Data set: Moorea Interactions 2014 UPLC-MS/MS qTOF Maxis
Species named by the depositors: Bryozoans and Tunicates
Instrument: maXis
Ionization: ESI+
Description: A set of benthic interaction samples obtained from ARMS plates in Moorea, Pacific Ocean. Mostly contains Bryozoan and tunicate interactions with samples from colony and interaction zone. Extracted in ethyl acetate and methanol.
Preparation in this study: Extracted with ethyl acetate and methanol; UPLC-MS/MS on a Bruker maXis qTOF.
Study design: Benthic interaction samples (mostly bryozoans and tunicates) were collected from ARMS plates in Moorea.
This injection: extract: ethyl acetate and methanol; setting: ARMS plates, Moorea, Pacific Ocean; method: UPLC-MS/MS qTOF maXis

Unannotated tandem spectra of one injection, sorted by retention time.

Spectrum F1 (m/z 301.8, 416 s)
msms <- data.frame(mz = c(52.3, 83.1, 112.8, 121.4, 129.3, 129.8, 136.7, 138.3, 143.3, 154.7, 168.8, 168.8, 182.9, 190.7, 191.7, 192.9, 223.3, 272.6),
  intensity = c(44, 46, 74, 55, 81, 43, 100, 48, 44, 84, 64, 41, 55, 43, 45, 49, 42, 41))

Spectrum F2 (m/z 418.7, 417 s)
msms <- data.frame(mz = c(76.6, 148.8, 170.8, 174.8, 183.8, 189.9, 196.7, 203.6, 238.8, 239.8, 259.8, 265.1, 267.8, 295.7, 325.7, 391.5, 416.7, 418.7),
  intensity = c(24, 24, 28, 26, 31, 26, 28, 25, 27, 24, 28, 26, 25, 25, 28, 26, 24, 100))

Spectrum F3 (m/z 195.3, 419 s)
msms <- data.frame(mz = c(64.7, 97.6, 106.9, 113.8, 113.9, 120.9, 133.8, 138.8, 140.7, 149.9, 156.8, 174.7, 179.8, 182.8, 183.8, 185.8),
  intensity = c(37, 4, 31, 29, 34, 29, 8, 29, 12, 11, 21, 100, 36, 18, 30, 36))

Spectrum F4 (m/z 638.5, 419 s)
msms <- data.frame(mz = c(86.3, 87.7, 131.9, 214.6, 256.4, 356.6, 418.3, 431.9, 543.5, 580.4, 609.4, 634.5, 635.5, 635.5, 636.5, 636.5, 638.4, 638.5),
  intensity = c(29, 27, 24, 24, 23, 31, 31, 28, 25, 37, 23, 36, 30, 38, 100, 27, 29, 91))

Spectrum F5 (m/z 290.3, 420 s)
msms <- data.frame(mz = c(98.9, 115.8, 136.7, 136.8, 140.8, 157.3, 158.3, 158.8, 180.8, 184.7, 194.8, 229.9, 244.6, 251.7, 255.8, 256.7, 280.3, 287.9),
  intensity = c(83, 53, 100, 56, 51, 53, 85, 49, 52, 57, 59, 57, 52, 53, 59, 64, 62, 52))

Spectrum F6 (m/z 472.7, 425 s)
msms <- data.frame(mz = c(47.6, 62.6, 113.9, 162.7, 178.8, 207.9, 210.9, 215.2, 219.7, 226.9, 238.8, 252.8, 263.8, 376.6, 376.9, 413.7, 443.7, 472.7),
  intensity = c(18, 23, 20, 16, 16, 22, 17, 17, 16, 17, 19, 19, 17, 19, 18, 17, 20, 100))

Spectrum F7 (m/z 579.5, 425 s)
msms <- data.frame(mz = c(97.0, 104.0, 138.0, 139.1, 144.9, 152.9, 183.8, 222.8, 222.8, 239.8, 254.3, 285.2, 294.7, 326.8, 534.5, 535.5, 536.5, 548.5),
  intensity = c(15, 18, 16, 15, 16, 15, 16, 15, 15, 18, 16, 15, 15, 16, 100, 45, 39, 21))

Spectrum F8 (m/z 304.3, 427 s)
msms <- data.frame(mz = c(67.7, 104.0, 108.3, 108.9, 120.3, 129.3, 142.9, 144.8, 148.3, 158.3, 162.9, 183.8, 200.8, 220.8, 236.8, 253.7, 259.8, 284.8),
  intensity = c(69, 64, 55, 100, 58, 56, 66, 53, 62, 63, 62, 63, 56, 58, 62, 56, 60, 87))

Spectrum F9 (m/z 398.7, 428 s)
msms <- data.frame(mz = c(138.3, 146.8, 154.7, 156.7, 160.9, 165.8, 192.7, 192.8, 196.9, 207.8, 255.9, 268.8, 292.8, 301.4, 313.2, 362.6, 398.6, 398.7),
  intensity = c(15, 12, 12, 13, 15, 14, 12, 12, 15, 12, 15, 15, 15, 13, 15, 13, 12, 100))

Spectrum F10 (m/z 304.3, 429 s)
msms <- data.frame(mz = c(68.0, 87.1, 98.9, 138.3, 146.8, 146.9, 148.9, 157.3, 157.3, 157.7, 158.3, 160.9, 164.9, 166.3, 237.7, 255.3, 270.2, 274.3),
  intensity = c(53, 68, 53, 63, 54, 82, 100, 74, 77, 64, 53, 76, 53, 56, 68, 61, 67, 57))

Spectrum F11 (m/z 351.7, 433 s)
msms <- data.frame(mz = c(62.2, 88.7, 144.9, 147.9, 149.9, 152.8, 182.9, 201.7, 226.7, 243.2, 263.7, 266.8, 286.2, 290.2, 290.5, 303.8, 304.5, 308.7),
  intensity = c(44, 53, 52, 45, 51, 50, 100, 50, 47, 66, 48, 46, 62, 54, 49, 50, 46, 47))

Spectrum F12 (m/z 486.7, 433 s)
msms <- data.frame(mz = c(80.0, 90.9, 108.9, 110.8, 164.8, 182.7, 196.8, 207.8, 224.8, 230.6, 234.6, 265.6, 280.7, 290.8, 484.6, 484.7, 486.5, 486.7),
  intensity = c(22, 22, 20, 21, 24, 22, 22, 20, 25, 28, 21, 23, 21, 20, 23, 24, 24, 100))

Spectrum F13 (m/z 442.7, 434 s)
msms <- data.frame(mz = c(104.9, 106.9, 108.9, 120.9, 145.8, 179.9, 180.9, 225.8, 230.6, 232.8, 284.8, 287.2, 325.7, 337.7, 370.7, 378.8, 442.7, 442.8),
  intensity = c(14, 17, 12, 16, 14, 12, 16, 16, 13, 14, 12, 13, 14, 12, 12, 13, 100, 13))

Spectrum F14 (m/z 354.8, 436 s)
msms <- data.frame(mz = c(53.1, 112.9, 123.4, 133.4, 134.9, 136.9, 140.9, 179.9, 181.9, 182.9, 216.7, 222.8, 236.8, 243.7, 248.8, 266.8, 284.8, 309.7),
  intensity = c(46, 45, 42, 41, 40, 42, 43, 50, 37, 43, 37, 39, 41, 36, 39, 100, 50, 37))

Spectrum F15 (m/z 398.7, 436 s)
msms <- data.frame(mz = c(50.3, 96.9, 108.9, 118.8, 126.8, 141.9, 151.9, 211.6, 237.8, 248.7, 318.4, 319.5, 326.4, 334.1, 340.7, 355.7, 362.7, 398.7),
  intensity = c(33, 35, 28, 29, 36, 30, 27, 31, 31, 27, 39, 27, 30, 28, 30, 37, 29, 100))

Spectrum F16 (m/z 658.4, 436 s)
msms <- data.frame(mz = c(126.8, 130.9, 133.1, 140.9, 143.2, 168.8, 226.6, 263.9, 266.7, 308.7, 310.7, 310.8, 364.7, 366.7, 375.7, 406.7, 621.0, 658.4),
  intensity = c(39, 35, 38, 39, 37, 38, 45, 38, 35, 37, 41, 58, 36, 34, 44, 37, 38, 100))

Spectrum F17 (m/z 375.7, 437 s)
msms <- data.frame(mz = c(134.9, 135.9, 138.4, 172.2, 188.8, 192.8, 203.8, 215.6, 215.8, 216.8, 244.7, 263.7, 290.8, 308.7, 310.7, 315.8, 326.7, 375.7),
  intensity = c(17, 17, 23, 17, 17, 19, 28, 19, 18, 17, 18, 51, 100, 73, 20, 23, 29, 22))

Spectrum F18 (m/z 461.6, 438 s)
msms <- data.frame(mz = c(70.2, 118.9, 128.7, 132.8, 133.9, 148.8, 170.9, 177.9, 205.9, 207.8, 229.8, 245.8, 269.3, 290.7, 295.2, 308.7, 401.7, 461.6),
  intensity = c(49, 51, 51, 47, 51, 48, 56, 59, 53, 100, 64, 54, 49, 100, 50, 96, 64, 75))

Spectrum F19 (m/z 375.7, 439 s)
msms <- data.frame(mz = c(90.3, 108.9, 122.9, 135.9, 136.9, 142.9, 152.7, 219.8, 231.3, 263.7, 282.9, 290.8, 308.7, 309.7, 312.2, 315.8, 326.7, 372.7),
  intensity = c(20, 49, 19, 20, 24, 18, 23, 22, 19, 19, 19, 46, 100, 28, 19, 29, 44, 20))

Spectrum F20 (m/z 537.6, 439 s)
msms <- data.frame(mz = c(49.8, 102.2, 104.0, 111.0, 181.5, 183.8, 184.8, 199.9, 234.8, 240.8, 257.7, 279.3, 288.8, 334.7, 519.6, 535.6, 535.6, 537.6),
  intensity = c(16, 16, 36, 16, 15, 100, 26, 16, 16, 17, 16, 15, 17, 17, 16, 15, 21, 17))

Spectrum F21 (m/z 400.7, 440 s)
msms <- data.frame(mz = c(104.9, 106.9, 124.9, 138.8, 144.9, 152.8, 154.9, 157.9, 174.9, 207.8, 214.8, 261.7, 261.8, 278.5, 320.7, 352.9, 386.7, 398.7),
  intensity = c(27, 25, 23, 26, 23, 38, 36, 29, 23, 23, 35, 28, 23, 24, 30, 42, 27, 100))

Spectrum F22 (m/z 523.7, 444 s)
msms <- data.frame(mz = c(47.9, 104.0, 122.9, 124.8, 138.9, 140.8, 154.8, 167.8, 181.8, 246.3, 249.8, 278.5, 344.7, 437.7, 482.7, 521.7, 523.5, 523.6),
  intensity = c(36, 100, 35, 32, 33, 38, 32, 32, 45, 35, 42, 31, 36, 33, 40, 33, 36, 57))

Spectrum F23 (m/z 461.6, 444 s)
msms <- data.frame(mz = c(71.9, 104.9, 129.3, 146.9, 148.6, 185.8, 189.8, 208.8, 225.8, 275.8, 289.7, 324.4, 331.6, 349.7, 350.6, 354.4, 360.7, 401.7),
  intensity = c(37, 31, 33, 34, 40, 33, 31, 34, 39, 33, 48, 37, 35, 100, 31, 33, 48, 43))

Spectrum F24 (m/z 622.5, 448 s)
msms <- data.frame(mz = c(122.9, 142.9, 240.8, 258.8, 268.3, 280.4, 287.1, 290.7, 328.7, 340.7, 354.7, 366.7, 373.7, 506.6, 560.6, 618.5, 619.5, 622.5),
  intensity = c(13, 10, 10, 17, 12, 13, 10, 10, 10, 13, 11, 10, 10, 10, 10, 12, 14, 100))

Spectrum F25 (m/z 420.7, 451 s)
msms <- data.frame(mz = c(118.9, 132.9, 146.8, 146.9, 148.7, 150.9, 152.8, 154.8, 170.8, 188.8, 196.8, 285.8, 309.7, 345.8, 362.7, 365.7, 418.6, 420.7),
  intensity = c(21, 21, 23, 27, 32, 22, 100, 27, 22, 23, 22, 26, 27, 24, 22, 22, 23, 36))

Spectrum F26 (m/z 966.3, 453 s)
msms <- data.frame(mz = c(237.8, 265.4, 312.3, 348.6, 350.7, 350.7, 352.8, 353.8, 362.7, 420.7, 428.4, 505.9, 632.6, 634.5, 636.5, 637.5, 638.5, 767.3),
  intensity = c(7, 7, 7, 9, 7, 14, 21, 11, 8, 7, 9, 8, 8, 19, 100, 54, 17, 8))

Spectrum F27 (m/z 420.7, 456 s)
msms <- data.frame(mz = c(124.9, 134.4, 146.9, 152.8, 159.9, 164.3, 170.8, 179.8, 181.0, 183.8, 194.8, 200.9, 240.6, 316.8, 320.7, 335.8, 360.7, 420.7),
  intensity = c(49, 33, 46, 71, 35, 33, 90, 35, 39, 40, 35, 32, 39, 35, 35, 38, 40, 100))

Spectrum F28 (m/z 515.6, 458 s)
msms <- data.frame(mz = c(162.5, 187.8, 209.8, 224.8, 230.8, 248.8, 253.8, 262.8, 263.2, 269.6, 334.2, 347.7, 348.7, 380.6, 403.6, 441.6, 455.7, 515.6),
  intensity = c(51, 54, 42, 55, 51, 45, 48, 47, 45, 43, 48, 64, 46, 57, 43, 43, 68, 100))

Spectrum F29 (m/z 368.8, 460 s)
msms <- data.frame(mz = c(50.8, 118.9, 130.8, 134.8, 136.9, 142.8, 160.9, 172.7, 187.8, 198.7, 214.7, 226.2, 232.6, 243.9, 282.7, 296.7, 348.7, 368.8),
  intensity = c(44, 39, 86, 46, 39, 43, 47, 40, 39, 40, 52, 46, 42, 40, 39, 47, 40, 100))

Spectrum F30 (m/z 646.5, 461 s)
msms <- data.frame(mz = c(167.7, 168.8, 170.3, 326.2, 326.8, 334.7, 336.8, 337.8, 342.7, 364.1, 366.7, 372.7, 392.3, 398.6, 599.4, 612.6, 644.5, 646.6),
  intensity = c(15, 13, 13, 14, 18, 100, 14, 13, 14, 12, 64, 34, 13, 13, 13, 13, 14, 19))

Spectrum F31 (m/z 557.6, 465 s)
msms <- data.frame(mz = c(62.4, 112.4, 132.9, 172.8, 218.8, 240.4, 255.9, 256.9, 335.8, 369.7, 376.6, 478.7, 489.6, 500.6, 521.1, 557.6, 557.6, 557.7),
  intensity = c(6, 7, 6, 7, 6, 6, 100, 26, 6, 8, 6, 7, 7, 6, 6, 9, 91, 6))

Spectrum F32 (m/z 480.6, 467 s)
msms <- data.frame(mz = c(59.7, 105.9, 120.9, 122.9, 122.9, 125.2, 194.7, 194.9, 212.7, 215.8, 234.8, 235.8, 354.7, 355.7, 366.7, 438.6, 477.7, 480.6),
  intensity = c(24, 20, 20, 18, 21, 16, 17, 17, 18, 16, 19, 17, 100, 38, 43, 18, 17, 94))

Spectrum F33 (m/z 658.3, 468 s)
msms <- data.frame(mz = c(65.0, 102.2, 163.8, 250.8, 266.7, 322.7, 348.7, 349.8, 350.7, 352.8, 366.7, 374.4, 432.6, 489.5, 519.8, 618.5, 658.3, 658.5),
  intensity = c(16, 17, 20, 16, 51, 27, 16, 23, 24, 25, 25, 18, 29, 19, 20, 19, 100, 17))

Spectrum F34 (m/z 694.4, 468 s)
msms <- data.frame(mz = c(139.8, 183.8, 222.8, 226.6, 252.7, 267.6, 288.5, 307.9, 334.7, 350.7, 366.7, 367.7, 384.7, 392.7, 407.6, 412.7, 419.7, 694.4),
  intensity = c(12, 28, 12, 10, 11, 10, 15, 11, 11, 11, 100, 21, 20, 11, 12, 12, 12, 14))

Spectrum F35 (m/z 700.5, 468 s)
msms <- data.frame(mz = c(156.9, 176.7, 282.2, 307.8, 309.5, 366.7, 370.6, 372.5, 372.7, 373.7, 420.7, 509.6, 531.8, 658.3, 658.3, 659.3, 661.4, 697.4),
  intensity = c(12, 11, 12, 12, 14, 55, 12, 11, 100, 19, 20, 14, 12, 14, 78, 41, 15, 32))

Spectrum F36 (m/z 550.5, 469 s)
msms <- data.frame(mz = c(104.0, 183.8, 306.7, 369.6, 439.1, 475.5, 475.6, 502.5, 508.1, 520.5, 532.5, 533.5, 535.4, 546.5, 548.5, 548.6, 550.4, 550.5),
  intensity = c(12, 10, 8, 11, 10, 10, 12, 13, 10, 9, 33, 11, 9, 13, 49, 11, 9, 100))

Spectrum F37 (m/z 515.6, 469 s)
msms <- data.frame(mz = c(129.9, 150.8, 177.9, 183.8, 201.8, 220.8, 247.8, 265.8, 295.7, 304.7, 334.7, 342.7, 343.7, 455.7, 461.8, 489.6, 511.5, 515.6),
  intensity = c(22, 27, 23, 44, 36, 22, 84, 59, 23, 27, 27, 22, 27, 23, 22, 24, 24, 100))

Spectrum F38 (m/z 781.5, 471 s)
msms <- data.frame(mz = c(103.9, 108.9, 120.9, 148.9, 162.9, 167.8, 168.8, 183.7, 183.8, 184.8, 334.7, 342.7, 386.7, 389.7, 391.7, 613.7, 638.7, 781.5),
  intensity = c(9, 8, 9, 8, 11, 12, 8, 9, 100, 17, 18, 12, 23, 12, 11, 10, 9, 11))

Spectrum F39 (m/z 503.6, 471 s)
msms <- data.frame(mz = c(106.9, 142.9, 164.8, 192.9, 233.6, 235.8, 236.8, 243.9, 324.8, 353.7, 389.6, 391.6, 393.3, 394.6, 443.7, 461.6, 484.6, 503.6),
  intensity = c(35, 35, 100, 33, 36, 55, 47, 50, 51, 33, 35, 51, 36, 52, 77, 33, 33, 86))

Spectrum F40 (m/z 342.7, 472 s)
msms <- data.frame(mz = c(96.0, 106.3, 110.8, 127.9, 136.8, 150.8, 163.8, 164.4, 164.8, 188.8, 222.7, 223.7, 257.7, 262.7, 264.7, 298.8, 340.7, 342.7),
  intensity = c(22, 25, 42, 24, 30, 22, 25, 22, 28, 23, 23, 23, 23, 26, 22, 22, 27, 100))

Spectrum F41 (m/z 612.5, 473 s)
msms <- data.frame(mz = c(59.1, 108.9, 120.9, 123.7, 124.9, 134.9, 160.9, 183.9, 194.8, 214.8, 230.8, 232.8, 234.8, 244.8, 260.8, 270.8, 334.7, 610.4),
  intensity = c(44, 52, 84, 50, 46, 71, 65, 46, 100, 46, 63, 57, 60, 44, 90, 49, 64, 44))

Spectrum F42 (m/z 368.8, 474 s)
msms <- data.frame(mz = c(98.8, 116.9, 122.9, 146.9, 156.9, 181.8, 187.8, 195.9, 208.8, 209.8, 218.8, 226.7, 318.7, 337.7, 350.9, 352.7, 368.7, 368.8),
  intensity = c(46, 44, 53, 53, 44, 44, 46, 60, 46, 42, 52, 55, 57, 43, 43, 44, 82, 100))

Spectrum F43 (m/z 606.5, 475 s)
msms <- data.frame(mz = c(130.9, 219.8, 231.8, 292.8, 324.8, 325.8, 334.7, 336.7, 341.7, 361.8, 433.8, 454.9, 467.2, 514.6, 544.5, 603.5, 606.4, 606.5),
  intensity = c(8, 7, 7, 10, 78, 11, 10, 9, 7, 8, 8, 7, 8, 10, 10, 14, 10, 100))

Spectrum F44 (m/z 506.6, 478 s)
msms <- data.frame(mz = c(46.0, 106.9, 134.9, 178.8, 196.8, 235.8, 254.8, 336.6, 347.7, 348.7, 374.7, 394.6, 444.6, 446.6, 497.3, 503.6, 504.6, 506.6),
  intensity = c(17, 18, 16, 31, 100, 24, 16, 18, 19, 17, 19, 25, 18, 16, 17, 31, 38, 34))

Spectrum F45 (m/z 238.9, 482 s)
msms <- data.frame(mz = c(49.6, 51.8, 92.9, 95.0, 110.9, 111.8, 115.8, 116.8, 120.7, 124.8, 130.3, 142.8, 164.7, 177.8, 182.7, 183.7, 200.7, 218.7),
  intensity = c(44, 34, 46, 41, 44, 36, 35, 40, 37, 38, 41, 50, 68, 51, 38, 36, 100, 52))

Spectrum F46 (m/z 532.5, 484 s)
msms <- data.frame(mz = c(220.8, 280.8, 299.9, 303.8, 322.7, 406.4, 412.6, 476.6, 486.6, 488.6, 501.5, 505.5, 514.5, 515.5, 529.5, 530.5, 530.7, 532.5),
  intensity = c(8, 7, 8, 8, 8, 8, 7, 14, 8, 11, 7, 15, 56, 30, 8, 11, 11, 100))

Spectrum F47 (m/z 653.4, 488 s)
msms <- data.frame(mz = c(96.2, 178.9, 182.8, 195.9, 242.8, 258.8, 263.8, 311.7, 330.8, 372.8, 374.7, 377.2, 488.2, 580.4, 581.4, 636.4, 637.4, 651.4),
  intensity = c(24, 29, 23, 22, 23, 46, 24, 28, 22, 22, 23, 29, 29, 39, 34, 100, 33, 36))

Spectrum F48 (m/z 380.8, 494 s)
msms <- data.frame(mz = c(73.1, 99.8, 114.4, 120.9, 122.9, 148.8, 153.1, 172.9, 267.8, 283.9, 312.8, 313.8, 330.7, 330.8, 338.7, 340.8, 358.7, 380.8),
  intensity = c(61, 45, 48, 60, 42, 53, 42, 67, 45, 44, 70, 54, 100, 59, 51, 85, 66, 48))

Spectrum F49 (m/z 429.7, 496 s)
msms <- data.frame(mz = c(71.3, 104.8, 108.9, 130.9, 145.9, 154.9, 188.7, 200.9, 237.8, 242.7, 280.2, 289.8, 317.7, 318.7, 326.8, 429.6, 429.7, 429.7),
  intensity = c(8, 8, 8, 7, 8, 7, 10, 10, 7, 7, 7, 8, 100, 14, 7, 8, 78, 10))

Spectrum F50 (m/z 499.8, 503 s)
msms <- data.frame(mz = c(120.9, 158.7, 178.8, 187.5, 200.6, 208.8, 210.7, 232.5, 235.8, 254.9, 266.7, 282.9, 283.9, 284.0, 310.8, 311.9, 322.8, 499.8),
  intensity = c(12, 10, 9, 13, 11, 11, 11, 10, 9, 14, 10, 37, 17, 13, 100, 31, 9, 10))

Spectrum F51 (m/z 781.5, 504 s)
msms <- data.frame(mz = c(67.4, 146.8, 161.7, 183.8, 184.8, 186.8, 190.9, 357.8, 380.8, 386.7, 388.8, 389.7, 390.8, 420.6, 454.2, 626.7, 781.4, 781.5),
  intensity = c(14, 21, 15, 100, 17, 15, 17, 19, 14, 24, 26, 26, 14, 18, 16, 14, 16, 25))

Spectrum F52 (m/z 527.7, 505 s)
msms <- data.frame(mz = c(97.2, 121.9, 145.9, 183.8, 189.8, 198.9, 199.9, 206.8, 224.7, 243.7, 243.9, 252.8, 310.8, 317.7, 326.7, 373.8, 502.5, 527.7),
  intensity = c(25, 20, 22, 21, 23, 30, 20, 38, 21, 20, 100, 21, 40, 20, 21, 23, 28, 83))

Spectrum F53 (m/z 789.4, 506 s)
msms <- data.frame(mz = c(72.2, 163.3, 167.8, 183.8, 200.9, 226.6, 306.9, 346.8, 368.8, 380.8, 385.7, 398.7, 405.7, 435.6, 505.7, 506.7, 789.4, 789.5),
  intensity = c(11, 11, 12, 100, 13, 19, 10, 10, 13, 18, 13, 14, 11, 14, 14, 10, 15, 17))

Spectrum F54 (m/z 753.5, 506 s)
msms <- data.frame(mz = c(119.7, 183.8, 196.8, 326.8, 350.6, 360.8, 362.8, 364.8, 380.7, 465.7, 597.7, 612.7, 750.2, 751.4, 751.4, 751.5, 753.4, 753.5),
  intensity = c(38, 93, 44, 46, 44, 40, 55, 66, 44, 51, 42, 55, 42, 39, 49, 40, 38, 100))

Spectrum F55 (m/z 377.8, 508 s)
msms <- data.frame(mz = c(111.9, 130.8, 164.0, 244.8, 245.3, 253.8, 284.9, 322.8, 340.8, 340.8, 341.8, 358.7, 359.7, 374.7, 374.8, 375.8, 377.8, 377.8),
  intensity = c(67, 55, 38, 52, 54, 47, 37, 50, 100, 53, 52, 48, 40, 42, 60, 51, 47, 46))

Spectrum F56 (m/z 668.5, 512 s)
msms <- data.frame(mz = c(72.9, 92.9, 98.9, 162.9, 360.2, 380.7, 493.8, 495.7, 496.7, 513.7, 514.7, 543.7, 544.7, 554.5, 665.5, 666.5, 666.6, 668.6),
  intensity = c(16, 13, 15, 37, 14, 13, 14, 20, 16, 100, 36, 13, 16, 13, 20, 19, 18, 17))

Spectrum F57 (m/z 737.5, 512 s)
msms <- data.frame(mz = c(75.7, 120.9, 163.8, 183.8, 379.6, 380.8, 475.7, 490.1, 574.7, 583.5, 597.7, 598.7, 601.7, 694.5, 696.5, 734.4, 735.5, 737.5),
  intensity = c(13, 23, 35, 100, 15, 20, 14, 14, 28, 14, 42, 23, 14, 30, 13, 18, 13, 37))

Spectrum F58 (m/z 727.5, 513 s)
msms <- data.frame(mz = c(105.4, 156.9, 166.2, 183.8, 215.5, 226.6, 237.1, 296.5, 338.8, 338.9, 350.6, 366.8, 453.7, 457.6, 465.2, 723.5, 724.4, 727.5),
  intensity = c(47, 42, 42, 100, 38, 47, 46, 37, 96, 41, 46, 61, 49, 40, 37, 69, 47, 54))

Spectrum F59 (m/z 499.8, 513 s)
msms <- data.frame(mz = c(68.4, 115.5, 124.9, 135.9, 158.7, 162.7, 171.9, 183.7, 185.9, 240.8, 254.9, 282.9, 310.9, 311.9, 312.9, 325.8, 394.3, 499.7),
  intensity = c(14, 19, 14, 16, 28, 15, 15, 13, 24, 15, 15, 40, 100, 34, 18, 17, 13, 15))

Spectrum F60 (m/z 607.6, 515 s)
msms <- data.frame(mz = c(111.9, 146.9, 150.9, 198.9, 205.9, 246.8, 274.7, 288.8, 337.7, 345.7, 386.8, 401.5, 455.4, 513.1, 603.5, 604.5, 607.6, 607.6),
  intensity = c(18, 30, 20, 18, 21, 19, 19, 18, 21, 20, 20, 24, 24, 20, 41, 40, 100, 19))

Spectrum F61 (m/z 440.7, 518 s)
msms <- data.frame(mz = c(84.1, 104.0, 104.1, 120.9, 125.9, 140.9, 152.8, 156.9, 180.8, 202.8, 242.6, 252.8, 294.8, 312.8, 315.2, 322.8, 440.5, 440.7),
  intensity = c(30, 24, 24, 26, 26, 21, 21, 27, 29, 23, 25, 23, 29, 25, 33, 24, 24, 100))

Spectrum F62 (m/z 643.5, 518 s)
msms <- data.frame(mz = c(83.3, 114.9, 155.8, 166.4, 182.9, 184.9, 200.4, 214.8, 235.8, 276.8, 450.6, 469.7, 473.6, 488.4, 533.6, 639.6, 640.6, 643.5),
  intensity = c(31, 36, 39, 34, 31, 30, 32, 30, 32, 34, 31, 33, 31, 33, 34, 70, 78, 100))

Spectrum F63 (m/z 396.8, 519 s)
msms <- data.frame(mz = c(94.9, 104.9, 114.9, 122.9, 139.4, 180.8, 183.8, 210.8, 212.8, 212.9, 252.8, 270.8, 310.7, 318.7, 336.7, 351.7, 396.8, 396.8),
  intensity = c(43, 43, 41, 42, 59, 44, 42, 100, 46, 47, 42, 38, 39, 50, 43, 40, 38, 43))

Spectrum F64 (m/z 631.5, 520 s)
msms <- data.frame(mz = c(112.9, 158.7, 226.6, 243.8, 250.7, 281.7, 292.8, 295.8, 324.7, 334.7, 485.3, 532.3, 574.5, 628.5, 628.6, 629.5, 629.6, 631.5),
  intensity = c(33, 27, 42, 30, 37, 29, 37, 28, 35, 30, 34, 30, 58, 27, 27, 78, 37, 100))

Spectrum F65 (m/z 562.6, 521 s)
msms <- data.frame(mz = c(98.5, 130.5, 178.8, 196.8, 196.9, 222.9, 282.8, 288.5, 335.7, 362.5, 450.6, 481.7, 487.7, 502.6, 558.6, 559.6, 560.6, 562.6),
  intensity = c(30, 28, 80, 92, 35, 31, 28, 43, 29, 31, 38, 40, 29, 29, 30, 67, 60, 100))

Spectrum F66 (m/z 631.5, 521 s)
msms <- data.frame(mz = c(199.9, 206.8, 208.8, 232.6, 241.8, 250.7, 265.8, 324.7, 443.6, 463.7, 477.6, 520.5, 562.5, 574.5, 628.5, 629.5, 629.7, 631.5),
  intensity = c(20, 24, 20, 23, 20, 30, 40, 20, 21, 29, 20, 21, 23, 28, 20, 29, 22, 100))

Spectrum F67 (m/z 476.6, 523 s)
msms <- data.frame(mz = c(45.4, 126.9, 152.8, 164.9, 171.7, 286.7, 292.5, 304.7, 322.3, 364.7, 386.7, 435.4, 472.8, 474.6, 474.7, 474.7, 476.6, 476.7),
  intensity = c(17, 15, 41, 21, 16, 16, 16, 16, 15, 40, 19, 17, 17, 18, 22, 26, 100, 15))

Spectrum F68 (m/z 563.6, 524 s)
msms <- data.frame(mz = c(120.9, 150.9, 158.7, 172.9, 178.8, 196.8, 238.8, 278.7, 369.7, 448.6, 481.7, 499.6, 500.6, 503.6, 559.6, 560.6, 560.6, 563.6),
  intensity = c(28, 31, 35, 32, 36, 100, 48, 35, 90, 33, 36, 31, 29, 53, 53, 47, 37, 80))

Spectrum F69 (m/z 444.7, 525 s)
msms <- data.frame(mz = c(101.8, 180.8, 192.8, 193.8, 254.8, 292.1, 297.8, 318.8, 330.7, 344.7, 370.8, 396.8, 441.7, 442.7, 444.5, 444.6, 444.7, 444.7),
  intensity = c(19, 21, 22, 21, 19, 20, 22, 24, 21, 23, 19, 19, 20, 53, 21, 20, 32, 100))

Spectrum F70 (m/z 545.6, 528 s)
msms <- data.frame(mz = c(136.9, 152.8, 164.8, 180.8, 183.8, 219.8, 224.8, 292.7, 332.7, 433.6, 436.6, 476.6, 488.6, 489.6, 542.7, 543.6, 545.6, 545.7),
  intensity = c(21, 25, 15, 13, 13, 15, 22, 15, 15, 16, 18, 46, 14, 16, 15, 28, 100, 16))

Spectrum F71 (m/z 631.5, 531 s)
msms <- data.frame(mz = c(152.8, 190.8, 215.8, 226.6, 247.8, 288.5, 358.7, 421.5, 562.5, 568.6, 569.6, 569.6, 597.6, 627.5, 628.3, 628.6, 629.5, 631.5),
  intensity = c(34, 28, 34, 100, 45, 27, 30, 30, 54, 34, 36, 43, 30, 34, 51, 33, 33, 99))

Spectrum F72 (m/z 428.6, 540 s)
msms <- data.frame(mz = c(52.5, 104.9, 122.9, 148.9, 156.9, 158.7, 159.7, 171.4, 189.9, 204.7, 212.7, 224.7, 226.6, 240.8, 260.7, 275.7, 278.8, 390.7),
  intensity = c(23, 28, 24, 27, 41, 100, 28, 28, 28, 30, 26, 24, 50, 35, 26, 24, 25, 70))

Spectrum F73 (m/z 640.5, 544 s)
msms <- data.frame(mz = c(152.9, 194.8, 198.9, 233.8, 259.8, 264.8, 310.8, 316.7, 334.7, 337.9, 412.7, 476.6, 477.6, 571.6, 576.6, 638.6, 640.5, 640.6),
  intensity = c(20, 25, 20, 22, 21, 26, 20, 26, 26, 20, 30, 89, 25, 19, 21, 30, 100, 48))

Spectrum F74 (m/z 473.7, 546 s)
msms <- data.frame(mz = c(122.9, 129.4, 152.8, 170.8, 171.9, 218.4, 247.7, 249.7, 263.4, 294.8, 304.7, 330.8, 360.7, 361.7, 362.7, 364.7, 471.7, 473.7),
  intensity = c(16, 13, 21, 20, 27, 15, 17, 46, 13, 15, 14, 15, 18, 83, 16, 18, 32, 100))
